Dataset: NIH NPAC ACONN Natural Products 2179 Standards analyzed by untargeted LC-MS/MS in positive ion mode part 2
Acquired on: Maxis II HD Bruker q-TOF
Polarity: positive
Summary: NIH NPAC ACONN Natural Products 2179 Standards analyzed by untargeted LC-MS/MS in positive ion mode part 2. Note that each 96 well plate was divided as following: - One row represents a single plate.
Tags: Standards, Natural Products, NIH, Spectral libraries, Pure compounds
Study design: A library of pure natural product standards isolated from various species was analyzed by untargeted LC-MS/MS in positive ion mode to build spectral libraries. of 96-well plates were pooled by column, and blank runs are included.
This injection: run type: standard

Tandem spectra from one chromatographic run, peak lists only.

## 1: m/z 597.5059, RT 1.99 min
picco 528.499: 9999
picco 272.062: 3576
picco 519.490: 2854
picco 271.061: 2722
picco 273.067: 2138
picco 537.508: 1374
picco 565.965: 1239
picco 154.984: 1164
picco 175.990: 941
picco 529.496: 844
picco 498.487: 778
picco 172.991: 602
picco 519.991: 597
picco 545.490: 533
picco 185.951: 529
picco 507.515: 464
picco 136.977: 455
picco 472.489: 443
picco 187.010: 426
picco 236.963: 424
picco 434.111: 418
picco 152.946: 377
picco 454.931: 364
picco 283.086: 361
picco 528.998: 360
picco 215.079: 338
picco 256.968: 335
picco 537.461: 332
picco 502.094: 313
picco 203.963: 300
picco 152.081: 292
picco 499.001: 291
picco 508.002: 278
picco 536.490: 275
picco 534.130: 271
picco 168.098: 263

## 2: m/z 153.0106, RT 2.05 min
picco 97.007: 9999
picco 78.996: 3811
picco 123.008: 3452
picco 101.015: 2311
picco 104.996: 2189
picco 110.019: 1759
picco 140.983: 1307
picco 141.016: 1263
picco 141.991: 1239
picco 79.020: 1158
picco 125.011: 940
picco 108.957: 860
picco 139.000: 845
picco 125.968: 734
picco 92.009: 713
picco 132.013: 576
picco 105.020: 567
picco 118.017: 547
picco 112.980: 532
picco 104.960: 529
picco 88.911: 525
picco 120.992: 511
picco 99.011: 487
picco 111.027: 430
picco 109.012: 427
picco 106.975: 418
picco 126.997: 409
picco 128.967: 382
picco 90.946: 373
picco 140.000: 323
picco 137.922: 319
picco 122.965: 316
picco 90.981: 310
picco 72.938: 287
picco 148.986: 287
picco 143.967: 275

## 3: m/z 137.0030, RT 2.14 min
picco 95.009: 9999
picco 86.993: 8739
picco 95.998: 6425
picco 116.007: 4582
picco 104.017: 2463
picco 86.005: 2272
picco 77.987: 2187
picco 125.011: 1738
picco 120.968: 1715
picco 96.998: 1058
picco 78.995: 994
picco 76.998: 725
picco 98.984: 628
picco 113.018: 605
picco 101.996: 599
picco 78.011: 427
picco 93.930: 349
picco 122.040: 291
picco 86.878: 246
picco 74.012: 217
picco 87.085: 207
picco 90.894: 194

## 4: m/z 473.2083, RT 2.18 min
picco 79.020: 9999
picco 473.202: 3125
picco 115.039: 1517
picco 97.028: 1467
picco 73.027: 1177
picco 177.056: 1087
picco 145.050: 885
picco 85.027: 864
picco 133.051: 821
picco 145.028: 793
picco 163.062: 481
picco 127.039: 460
picco 259.085: 417
picco 211.064: 304
picco 109.027: 279
picco 81.019: 258
picco 149.061: 258
picco 175.038: 254
picco 193.052: 205
picco 243.010: 203
picco 80.024: 200
picco 135.040: 198
picco 289.094: 192
picco 74.030: 175
picco 277.091: 169
picco 111.079: 162
picco 176.040: 156
picco 119.086: 156
picco 147.048: 151
picco 141.096: 148
picco 130.050: 148
picco 156.985: 138
picco 98.032: 136
picco 204.956: 131
picco 241.070: 124
picco 91.040: 123

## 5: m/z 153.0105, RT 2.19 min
picco 97.006: 9999
picco 78.997: 3254
picco 110.021: 3195
picco 141.017: 2785
picco 141.985: 2549
picco 118.015: 2054
picco 140.982: 1803
picco 138.998: 1506
picco 123.009: 1492
picco 108.990: 1308
picco 90.948: 968
picco 79.018: 859
picco 104.957: 854
picco 101.011: 800
picco 116.910: 770
picco 93.066: 765
picco 137.034: 711
picco 90.983: 696
picco 104.995: 691
picco 108.976: 583
picco 132.014: 583
picco 142.978: 553
picco 105.962: 533
picco 127.970: 523
picco 143.006: 464
picco 143.994: 449

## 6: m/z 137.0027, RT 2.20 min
picco 95.008: 9999
picco 95.999: 8022
picco 86.992: 6655
picco 104.012: 4089
picco 77.987: 2624
picco 116.006: 2259
picco 86.005: 1976
picco 125.009: 1526
picco 76.997: 883
picco 102.952: 713
picco 118.950: 605
picco 87.999: 587
picco 94.039: 456
picco 78.991: 432
picco 91.917: 420
picco 106.999: 420
picco 121.062: 420
picco 105.916: 319
picco 96.945: 288
picco 108.015: 278
picco 109.949: 219
picco 91.978: 183

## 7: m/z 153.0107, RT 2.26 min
picco 97.007: 9999
picco 78.995: 3596
picco 101.015: 2541
picco 140.980: 2066
picco 123.009: 1499
picco 104.993: 1248
picco 118.016: 1060
picco 90.981: 1033
picco 110.020: 950
picco 138.999: 861
picco 79.020: 834
picco 108.989: 741
picco 109.006: 723
picco 120.991: 679
picco 115.019: 615
picco 125.959: 582
picco 141.018: 569
picco 122.973: 565
picco 124.991: 557
picco 90.950: 507
picco 143.964: 466
picco 108.958: 453
picco 141.987: 366
picco 77.019: 362
picco 119.922: 302
picco 114.005: 296
picco 131.016: 296
picco 104.970: 284
picco 88.995: 259
picco 72.933: 246
picco 110.983: 228
picco 142.946: 215
picco 137.017: 190
picco 127.003: 168
picco 140.946: 120

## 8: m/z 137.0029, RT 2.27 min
picco 95.010: 9999
picco 86.992: 5893
picco 95.998: 3935
picco 104.015: 3444
picco 76.997: 1915
picco 116.006: 1509
picco 86.003: 1056
picco 77.988: 961
picco 125.013: 818
picco 99.006: 734
picco 97.005: 678
picco 111.003: 473
picco 102.959: 465
picco 120.963: 352
picco 78.981: 307
picco 95.082: 278
picco 109.988: 273
picco 77.957: 259
picco 111.956: 245
picco 105.014: 224
picco 87.987: 216
picco 94.900: 215
picco 96.125: 209
picco 102.941: 209
picco 134.947: 175
picco 118.941: 173
picco 86.931: 170
picco 78.037: 164
picco 78.013: 157
picco 100.939: 152
picco 90.948: 150
picco 90.932: 146
picco 106.933: 146
picco 88.970: 137
picco 98.922: 137
picco 85.885: 134

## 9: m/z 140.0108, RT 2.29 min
picco 99.003: 9999
picco 97.008: 9125
picco 124.964: 2438
picco 78.995: 2386
picco 110.011: 1533
picco 125.973: 1504
picco 109.976: 1258
picco 124.999: 1183
picco 88.990: 1149
picco 101.996: 917
picco 80.992: 760
picco 104.959: 752
picco 110.991: 723
picco 88.908: 701
picco 108.972: 646
picco 106.954: 570
picco 128.009: 490
picco 76.962: 448
picco 118.996: 406
picco 98.011: 359
picco 129.971: 300

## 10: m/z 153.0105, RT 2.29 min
picco 97.008: 9999
picco 78.994: 2422
picco 141.015: 2047
picco 140.979: 1605
picco 110.022: 1335
picco 108.991: 1171
picco 123.008: 1017
picco 139.003: 1014
picco 104.994: 964
picco 141.986: 957
picco 127.002: 821
picco 132.018: 695
picco 90.996: 536
picco 108.916: 524
picco 122.972: 524
picco 118.016: 514
picco 109.012: 474
picco 106.986: 457
picco 88.990: 428
picco 79.021: 400
picco 74.928: 388
picco 110.939: 364
picco 108.958: 359
picco 107.914: 357
picco 137.931: 286
picco 76.963: 264
picco 85.909: 252
picco 132.941: 252
picco 123.977: 248
picco 122.932: 245
picco 107.981: 229
picco 116.910: 224
picco 140.950: 190

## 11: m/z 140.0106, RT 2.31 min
picco 97.009: 9999
picco 99.003: 8857
picco 124.966: 5346
picco 78.999: 4030
picco 80.991: 3630
picco 117.014: 3303
picco 90.989: 1612
picco 103.949: 1533
picco 101.993: 1297
picco 86.049: 1291
picco 135.952: 1291
picco 93.978: 1193
picco 119.017: 1193
picco 88.992: 1081
picco 126.980: 1009
picco 95.960: 944
picco 84.082: 858
picco 76.957: 819
picco 119.997: 819
picco 107.984: 780
picco 121.999: 740
picco 125.971: 609
picco 108.990: 439

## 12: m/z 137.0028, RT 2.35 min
picco 95.009: 9999
picco 95.998: 9750
picco 86.992: 8329
picco 104.014: 5825
picco 86.003: 3452
picco 77.986: 2325
picco 116.008: 982
picco 105.011: 730
picco 87.997: 522
picco 97.005: 498
picco 70.999: 489
picco 96.026: 448
picco 71.928: 394
picco 107.992: 388
picco 79.022: 359
picco 103.975: 359
picco 76.005: 343
picco 95.034: 325
picco 76.990: 324
picco 78.995: 322
picco 86.954: 281
picco 86.025: 258
picco 71.076: 249
picco 89.106: 243
picco 85.961: 239
picco 125.011: 237
picco 87.080: 222
picco 112.082: 222
picco 117.974: 215
picco 106.983: 198
picco 87.921: 194
